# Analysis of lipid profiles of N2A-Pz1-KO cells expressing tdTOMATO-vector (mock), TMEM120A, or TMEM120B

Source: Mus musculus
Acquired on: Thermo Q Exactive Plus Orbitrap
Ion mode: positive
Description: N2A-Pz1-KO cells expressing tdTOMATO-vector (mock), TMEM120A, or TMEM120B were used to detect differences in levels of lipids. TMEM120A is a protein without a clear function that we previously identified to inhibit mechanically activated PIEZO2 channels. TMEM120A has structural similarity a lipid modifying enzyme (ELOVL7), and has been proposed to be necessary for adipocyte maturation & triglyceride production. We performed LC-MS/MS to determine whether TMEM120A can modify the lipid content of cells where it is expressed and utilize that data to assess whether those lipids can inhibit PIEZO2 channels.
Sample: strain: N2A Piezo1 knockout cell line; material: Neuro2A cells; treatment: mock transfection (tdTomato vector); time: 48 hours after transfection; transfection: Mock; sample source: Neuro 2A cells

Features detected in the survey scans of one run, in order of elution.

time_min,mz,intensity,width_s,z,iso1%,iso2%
15.05,1071.5818,9.1e4,10,-,-,-
15.05,635.5577,8.7e4,11,-,-,-
15.05,973.8292,8.7e4,13,-,-,-
15.05,787.6843,7.2e4,7,-,-,-
15.06,649.6102,3.2e5,11,1,55,27
15.06,844.7135,1.5e5,13,1,56,-
15.06,707.6147,1.3e5,11,-,-,-
15.06,638.6067,8.5e4,14,-,-,-
15.06,753.7705,8.3e4,8,-,-,-
15.06,645.6112,7.7e4,8,-,-,-
15.06,324.2162,7.6e4,4,-,-,-
15.07,369.3358,2.0e5,10,-,-,-
15.07,818.6975,1.8e5,13,-,-,-
15.07,881.6805,8.4e4,12,-,-,-
15.07,700.6802,7.9e4,6,-,-,-
15.07,636.5553,7.3e4,11,-,-,-
15.08,603.6015,8.8e4,8,-,-,-
15.08,727.6993,8.3e4,7,-,-,-
15.08,1149.1634,8.3e4,6,-,-,-
15.08,330.3359,7.2e4,6,-,-,-
15.09,673.5729,2.4e5,12,-,-,-
15.09,625.9675,1.8e5,444,-,-,-
15.09,664.6017,1.3e5,9,-,-,-
15.09,967.8185,9.1e4,11,-,-,-
15.09,738.6959,8.4e4,9,-,-,-
15.10,648.6068,6.6e5,11,-,-,-
15.10,656.6178,3.6e5,13,1,47,-
15.10,676.6588,2.8e5,11,-,-,-
15.10,664.6591,1.9e5,11,1,47,-
15.10,651.5916,1.0e5,11,-,-,-
15.10,656.6549,8.4e4,5,-,-,-
15.10,832.6712,8.4e4,7,-,-,-
15.10,606.5360,8.2e4,9,-,-,-
15.10,644.6084,4.6e5,11,-,-,-
15.10,370.2007,3.9e5,456,-,-,-
15.10,860.7086,2.9e5,11,-,-,-
15.10,647.5576,2.8e5,11,1,49,-
15.10,657.5850,2.8e5,10,-,-,-
15.11,924.7406,3.4e5,18,-,-,-
15.11,670.6697,2.2e5,11,1,62,-
15.11,726.6595,1.4e5,22,1,54,-
15.11,790.6684,9.6e4,14,-,-,-
15.11,630.6291,9.4e4,10,-,-,-
15.12,772.6649,1.1e5,16,-,-,-
15.12,864.8521,8.1e4,12,1,81,-
15.12,594.5809,7.9e4,9,-,-,-
15.13,594.9432,2.7e5,454,-,-,-
15.13,566.9118,2.4e5,450,-,-,-
15.13,817.6861,9.6e4,12,-,-,-
15.13,665.6054,7.2e4,7,-,-,-
15.14,656.5813,6.1e5,11,-,-,-
15.14,631.5638,4.1e5,24,-,-,-
15.14,620.5757,2.1e5,9,1,62,-
15.14,696.6851,2.1e5,13,1,60,-
15.14,925.7437,2.1e5,16,-,-,-
15.14,682.5968,2.0e5,10,-,-,-
15.14,861.7122,1.6e5,13,-,-,-
15.14,968.8219,8.3e4,8,-,-,-
15.14,740.6752,7.6e4,17,-,-,-
15.14,617.5856,7.4e4,9,-,-,-
15.15,591.5701,7.1e5,11,1,41,-
15.15,650.6222,1.9e5,10,1,59,-
15.15,621.9731,1.7e5,455,-,-,-
15.15,682.7447,8.6e4,13,-,-,-
15.15,676.6230,7.9e4,9,-,-,-
15.15,1004.7876,7.4e4,12,-,-,-
15.16,886.7245,5.5e5,15,1,59,16
15.17,798.6805,2.4e5,11,1,64,-
15.17,699.5893,1.2e5,11,-,-,-
15.17,674.5765,1.2e5,11,-,-,-
15.17,856.6995,1.0e5,8,-,-,-
15.17,683.6004,1.0e5,9,-,-,-
15.17,605.5841,7.3e4,12,-,-,-
15.17,682.6333,2.7e5,12,-,-,-
15.18,681.7413,3.2e5,10,-,-,-
15.18,593.6333,1.3e5,10,1,45,-
15.18,913.7434,8.4e4,13,-,-,-
15.18,838.7483,7.2e4,12,-,-,-
15.19,597.5810,1.6e5,12,-,-,-
15.19,710.7009,9.8e4,16,-,-,-
15.19,579.5706,8.8e4,6,-,-,-
15.19,694.7537,8.4e4,8,-,-,-
15.19,598.5397,8.2e4,11,-,-,-
15.20,544.5082,2.7e5,10,1,38,-
15.20,1099.6138,2.2e5,10,-,-,-
15.20,721.6525,1.0e5,10,-,-,-
15.20,835.7229,9.4e4,10,-,-,-
15.20,1012.7700,9.2e4,6,-,-,-
15.21,652.6227,6.0e5,12,1,46,-
15.21,678.6747,2.9e5,10,-,-,-
15.21,912.7405,1.2e5,16,-,-,-
15.21,708.6127,8.3e4,8,-,-,-
15.22,707.7368,1.3e5,9,1,49,-
15.22,683.6367,1.3e5,15,-,-,-
15.22,636.6645,7.3e4,12,-,-,-
15.23,668.5814,7.1e5,11,1,47,-
15.23,876.7311,5.0e5,15,1,23,-
15.23,533.8837,2.6e5,450,-,-,-
15.23,1010.7639,2.5e5,10,1,60,-
15.23,614.6071,2.3e5,18,1,42,-
15.23,884.7450,1.2e5,15,-,-,-
15.23,572.5240,9.8e4,11,-,-,-
15.23,961.7105,8.1e4,8,-,-,-
15.23,859.7333,6.9e5,15,-,-,-
15.23,588.6070,6.9e5,11,1,42,-
15.23,922.7234,3.4e5,30,1,68,-
15.23,591.9463,1.9e5,453,-,-,-
15.23,720.6489,1.8e5,11,-,-,-
15.23,1100.6171,1.4e5,10,-,-,-
15.23,650.4676,1.0e5,10,-,-,-
15.23,562.5914,1.0e5,11,-,-,-
15.23,623.5966,9.9e4,11,-,-,-
15.23,624.6281,9.5e4,13,-,-,-
15.23,759.6046,8.4e4,12,-,-,-
15.24,721.7529,1.4e5,9,1,49,-
15.24,678.6387,1.1e5,9,-,-,-
15.24,727.5647,1.0e5,9,-,-,-
15.24,854.6969,9.2e4,19,-,-,-
15.24,798.6382,7.6e4,14,-,-,-
15.24,687.6683,7.0e4,10,-,-,-
15.25,640.6227,1.5e5,16,1,44,-
15.25,730.6909,1.4e5,10,1,54,-
15.25,757.7098,8.8e4,9,-,-,-
15.26,824.6961,2.3e5,10,1,55,-
15.26,740.7117,1.2e5,15,1,54,-
15.26,708.6490,7.6e4,13,-,-,-
15.27,583.5079,3.1e5,10,-,-,-
15.27,679.6782,1.4e5,11,-,-,-
15.27,948.7397,1.3e5,21,-,-,-
15.27,728.7118,1.2e5,11,-,-,-
15.27,814.7117,8.4e4,12,-,-,-
15.27,722.6079,8.2e4,11,-,-,-
15.27,742.7283,7.7e4,11,-,-,-
15.28,635.5966,3.7e5,17,1,44,-
15.28,660.5934,1.6e5,15,-,-,-
15.28,703.6417,8.7e4,10,-,-,-
15.28,814.6695,8.3e4,10,-,-,-
15.28,970.8384,7.7e4,9,-,-,-
15.28,531.8883,7.6e4,6,-,-,-
15.28,432.8846,7.3e4,98,-,-,-
15.29,641.6069,1.3e5,8,-,-,-
15.29,840.7277,1.1e5,16,1,56,-
15.29,558.5239,7.6e4,8,-,-,-
15.29,846.7292,7.3e4,13,-,-,-
15.30,756.7068,1.4e5,10,-,-,-
15.30,584.5113,1.2e5,9,-,-,-
15.30,632.5600,4.0e5,10,1,42,-
15.30,686.6655,1.4e5,10,-,-,-
15.30,663.5888,1.3e5,9,-,-,-
15.30,754.7269,1.1e5,10,1,57,-
15.30,840.7638,8.7e4,23,1,60,-
15.30,653.6068,8.5e4,9,-,-,-
15.30,757.6583,8.0e4,9,-,-,-
15.30,699.6685,7.7e4,7,-,-,-
15.30,388.2111,7.5e4,38,-,-,-
15.30,780.7427,7.2e4,11,-,-,-
15.31,675.5887,2.6e5,11,-,-,-
15.32,369.3359,2.5e5,11,-,-,-
15.32,969.8345,1.1e5,13,-,-,-
15.32,637.5158,9.7e4,8,-,-,-
15.32,661.5949,8.6e4,8,-,-,-
15.32,716.6540,7.7e4,10,-,-,-
15.32,520.5082,7.3e4,12,-,-,-
15.33,672.6393,2.8e5,10,-,-,-
15.33,702.6076,1.6e5,12,-,-,-
15.33,367.3353,1.6e5,27,-,-,-
15.33,766.7271,8.7e4,9,1,51,-
15.33,395.3512,7.5e4,11,-,-,-
15.34,702.6383,1.5e5,12,-,-,-
15.34,676.5922,1.1e5,12,-,-,-
15.34,850.7115,1.0e5,10,-,-,-
15.34,754.6901,9.4e4,26,1,60,-
15.35,633.5784,5.3e5,12,1,41,-
15.35,684.6126,5.0e5,12,1,42,9
15.35,613.6032,2.7e5,11,-,-,-
15.35,952.7720,1.7e5,15,-,-,-
15.35,724.7164,1.5e5,12,1,51,-
15.35,866.7779,1.0e5,24,-,-,-
15.36,619.6015,2.9e5,10,1,46,-
15.36,570.5449,1.3e5,11,1,41,-
15.36,680.6910,8.0e4,12,-,-,-
15.36,768.7064,7.3e4,11,-,-,-
15.36,701.6042,3.2e5,12,-,-,-
15.36,596.5604,1.0e5,12,-,-,-
15.36,892.7952,7.7e4,15,-,-,-
15.36,679.6225,7.3e4,10,-,-,-
15.37,710.6283,1.4e5,11,1,60,-
15.37,639.6189,1.2e5,10,-,-,-
15.38,684.6491,3.1e5,14,-,-,-
15.38,914.7561,2.0e5,14,-,-,-
15.38,953.7752,1.1e5,15,-,-,-
15.38,698.7009,8.9e4,12,-,-,-
15.39,659.5939,2.6e5,12,-,-,-
15.39,727.6200,1.1e5,11,1,49,-
15.39,772.7013,7.5e4,13,-,-,-
15.39,798.7167,7.3e4,12,-,-,-
15.41,680.6541,2.7e5,12,1,47,-
15.41,940.7715,9.2e4,22,1,62,-
15.42,827.7152,1.7e5,10,1,33,-
15.42,915.7594,1.0e5,16,-,-,-
